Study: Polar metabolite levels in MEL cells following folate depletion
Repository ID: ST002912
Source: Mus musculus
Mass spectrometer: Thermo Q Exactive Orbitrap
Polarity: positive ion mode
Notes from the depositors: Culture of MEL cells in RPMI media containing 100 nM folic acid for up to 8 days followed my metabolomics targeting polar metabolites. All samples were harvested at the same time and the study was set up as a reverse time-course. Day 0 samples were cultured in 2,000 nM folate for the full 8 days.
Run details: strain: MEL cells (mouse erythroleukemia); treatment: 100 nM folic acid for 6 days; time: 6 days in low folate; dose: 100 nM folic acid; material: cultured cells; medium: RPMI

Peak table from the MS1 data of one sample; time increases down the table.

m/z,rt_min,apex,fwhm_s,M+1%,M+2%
172.116,19.71,5.7e4,19,-,-
650.715,19.71,5.5e4,7,-,-
512.739,19.71,5.4e4,6,-,-
444.770,19.71,1.7e5,8,-,-
488.760,19.71,1.2e5,7,-,-
96.928,19.73,6.8e5,6,-,-
366.821,19.73,4.1e5,10,3,24
244.883,19.73,1.9e5,13,-,-
466.778,19.73,1.9e5,9,-,-
428.822,19.73,1.7e5,9,-,-
528.779,19.73,1.5e5,9,-,-
178.903,19.73,1.0e5,15,-,-
612.760,19.73,8.7e4,10,-,-
234.870,19.73,7.3e4,16,-,-
226.180,19.73,6.5e4,27,-,-
712.715,19.73,5.8e4,7,-,-
122.945,19.73,5.5e4,19,-,-
526.716,19.74,1.2e5,8,-,-
504.734,19.74,1.1e5,10,-,-
406.775,19.74,8.0e4,9,-,-
404.777,19.76,3.0e5,10,-,-
628.734,19.76,1.2e5,10,-,-
243.980,19.76,1.2e5,47,-,-
728.690,19.76,7.1e4,10,-,-
630.732,19.76,5.5e4,7,-,-
382.795,19.76,6.1e5,13,2,37
344.839,19.76,4.8e5,12,5,20
460.745,19.76,1.3e5,10,-,-
446.794,19.76,9.8e4,13,-,-
406.840,19.76,6.2e4,14,-,-
338.806,19.78,7.4e5,13,3,28
444.796,19.78,3.3e5,13,-,-
590.778,19.78,1.6e5,12,-,-
542.690,19.78,1.3e5,10,-,-
566.734,19.78,1.1e5,10,-,-
608.751,19.78,1.1e5,10,-,-
506.796,19.78,8.8e4,14,-,-
766.645,19.78,8.1e4,9,-,-
666.689,19.78,6.8e4,9,-,-
544.688,19.78,6.4e4,7,-,-
604.689,19.78,5.8e4,9,-,-
316.814,19.78,5.6e4,17,-,-
402.782,19.78,5.5e4,16,-,-
606.752,19.81,3.0e5,14,-,-
80.954,19.81,1.9e5,22,-,-
238.891,19.81,1.7e5,16,-,-
324.855,19.81,1.1e5,17,-,-
620.662,19.81,7.9e4,13,-,-
522.706,19.81,6.7e4,10,-,-
322.857,19.81,4.0e5,20,-,-
420.751,19.81,3.4e5,13,-,-
482.752,19.81,2.3e5,13,-,-
476.718,19.81,1.2e5,12,-,-
320.836,19.81,1.1e5,17,-,-
176.867,19.83,3.5e5,9,-,-
544.753,19.83,2.3e5,13,5,39
520.708,19.83,1.5e5,12,-,-
582.708,19.83,1.4e5,14,-,-
302.809,19.83,1.3e5,20,-,-
682.663,19.83,1.0e5,13,-,-
646.706,19.83,9.7e4,10,-,-
484.750,19.83,8.4e4,12,-,-
156.042,19.83,7.8e4,51,-,-
820.574,19.83,7.6e4,7,-,-
251.054,19.83,6.2e4,6,-,-
584.706,19.83,6.2e4,10,-,-
358.776,19.83,5.9e4,17,-,-
422.749,19.83,1.3e5,13,-,-
560.726,19.85,4.0e5,19,-,-
562.724,19.85,2.1e5,20,-,-
176.882,19.85,2.0e5,19,-,-
644.708,19.85,1.9e5,14,-,-
558.663,19.85,1.6e5,12,-,-
160.909,19.85,1.4e5,13,-,-
782.619,19.85,1.3e5,13,-,-
164.897,19.85,1.3e5,26,-,-
744.664,19.85,1.1e5,14,-,-
636.637,19.85,1.1e5,23,-,-
176.864,19.85,9.9e4,12,-,-
332.162,19.85,9.3e4,39,-,-
220.864,19.85,7.9e4,19,-,-
784.618,19.85,7.8e4,10,-,-
746.662,19.85,7.7e4,9,-,-
722.681,19.85,7.0e4,16,-,-
560.661,19.85,6.8e4,12,-,-
836.548,19.85,6.6e4,20,-,-
402.766,19.85,5.6e4,20,-,-
436.725,19.86,3.9e5,19,3,39
522.771,19.86,2.2e5,19,4,40
460.770,19.88,7.4e5,19,5,34
622.726,19.88,5.7e5,19,11,-
660.682,19.88,3.6e5,19,15,64
262.855,19.88,2.5e5,20,-,-
760.638,19.88,2.3e5,19,-,-
598.682,19.88,2.2e5,17,-,-
422.814,19.88,2.1e5,17,-,-
140.918,19.88,1.7e5,25,-,-
762.636,19.88,1.4e5,19,-,-
500.724,19.88,1.3e5,19,19,19
574.637,19.88,1.3e5,20,-,-
800.592,19.88,9.9e4,26,-,-
538.681,19.88,9.4e4,19,-,-
180.877,19.88,7.2e4,19,-,-
178.865,19.88,7.1e4,23,-,-
256.863,19.88,7.1e4,26,-,-
884.572,19.88,6.2e4,6,-,-
638.635,19.88,5.9e4,17,-,-
738.591,19.88,5.4e4,17,-,-
400.767,19.88,3.3e5,21,2,-
498.726,19.88,2.9e5,20,-,-
178.880,19.90,2.5e5,26,-,-
536.682,19.90,1.9e5,19,-,-
860.592,19.90,7.9e4,19,-,-
898.548,19.90,6.6e4,16,-,-
415.747,19.90,5.7e4,13,-,-
561.728,19.90,5.6e4,6,-,-
579.702,19.90,5.5e4,10,-,-
618.652,19.90,5.5e4,14,-,-
280.827,19.93,1.7e5,18,-,-
179.877,19.93,1.4e5,23,-,-
380.783,19.93,1.3e5,19,-,-
738.655,19.93,1.2e5,20,-,-
814.567,19.93,9.7e4,17,-,-
700.636,19.93,8.6e4,17,-,-
576.635,19.93,7.9e4,23,-,-
637.668,19.93,7.1e4,9,-,-
592.609,19.93,7.0e4,14,-,-
580.698,19.93,6.4e4,22,-,-
577.700,19.93,6.0e4,12,-,-
518.697,19.93,5.4e4,19,-,-
438.788,19.95,6.7e5,20,6,35
538.744,19.95,4.1e5,17,-,-
254.865,19.95,3.1e5,28,-,-
452.699,19.95,2.6e5,17,-,-
198.899,19.95,2.5e5,34,-,-
614.655,19.95,2.5e5,19,-,-
624.724,19.95,2.2e5,20,-,-
318.783,19.95,2.1e5,19,-,-
776.612,19.95,1.9e5,20,-,-
516.698,19.95,1.9e5,17,-,-
236.838,19.95,1.6e5,22,-,-
540.742,19.95,1.6e5,18,-,-
798.593,19.95,1.5e5,23,-,-
454.697,19.95,1.3e5,19,-,-
492.692,19.95,1.2e5,17,-,-
600.680,19.95,1.0e5,20,-,-
590.610,19.95,9.2e4,17,-,-
480.740,19.95,8.4e4,18,-,-
740.654,19.95,7.1e4,19,-,-
424.812,19.95,7.0e4,17,-,-
677.656,19.95,6.9e4,10,-,-
494.690,19.95,6.3e4,23,16,13
838.611,19.95,6.0e4,16,-,-
688.645,19.95,5.4e4,6,-,-
416.741,19.95,4.6e5,19,8,19
340.829,19.95,4.1e5,21,-,-
374.750,19.95,6.2e4,18,-,-
180.871,19.97,7.5e5,26,-,-
638.700,19.97,6.9e5,17,8,52
576.700,19.97,5.3e5,16,-,-
514.700,19.97,4.0e5,17,-,-
678.654,19.97,2.7e5,17,-,-
778.611,19.97,1.5e5,19,-,-
698.637,19.97,1.3e5,23,-,-
554.653,19.97,1.1e5,17,-,-
652.611,19.97,9.9e4,14,-,-
754.565,19.97,6.4e4,13,-,-
587.690,19.97,6.4e4,10,-,-
862.590,19.97,6.3e4,19,-,-
752.566,19.97,6.1e4,16,-,-
266.151,19.97,5.5e4,4,-,-
780.610,19.97,5.4e4,22,-,-
676.655,20.00,4.1e5,19,-,-
250.843,20.00,1.8e5,22,-,-
552.656,20.00,1.5e5,17,-,-
616.653,20.00,1.3e5,20,-,-
816.566,20.00,1.0e5,13,-,-
642.697,20.00,9.7e4,17,-,-
876.568,20.00,8.8e4,16,-,-
280.844,20.00,8.6e4,26,-,-
680.654,20.00,8.5e4,22,-,-
508.665,20.00,8.2e4,19,-,-
198.923,20.00,7.0e4,47,-,-
90.091,20.00,6.8e4,54,-,-
588.690,20.00,6.8e4,12,-,-
233.845,20.00,5.6e4,22,-,-
840.609,20.00,5.6e4,7,-,-
429.240,20.00,9.0e4,26,-,-
250.051,20.02,6.5e5,50,-,-
176.869,20.02,3.6e5,7,-,-
578.698,20.02,2.3e5,20,-,-
336.810,20.02,2.1e5,26,-,-
238.875,20.02,1.8e5,26,-,-
714.611,20.02,1.3e5,19,-,-
332.789,20.02,1.0e5,22,-,-
418.756,20.02,9.8e4,25,-,-
176.812,20.02,9.0e4,25,-,-
654.609,20.02,8.9e4,16,-,-
277.094,20.02,8.3e4,32,-,-
716.610,20.02,7.5e4,19,-,-
878.566,20.02,5.4e4,15,-,-
194.877,20.05,2.2e5,35,-,-
98.926,20.05,6.8e4,25,-,-
172.919,20.07,2.9e5,37,-,-
94.927,20.10,6.0e4,12,-,-
232.040,20.14,7.5e4,47,-,-
216.909,20.14,6.2e4,34,-,-
322.832,20.52,7.7e4,15,-,-
266.865,20.59,1.5e5,24,-,-
306.858,20.60,5.4e4,23,-,-
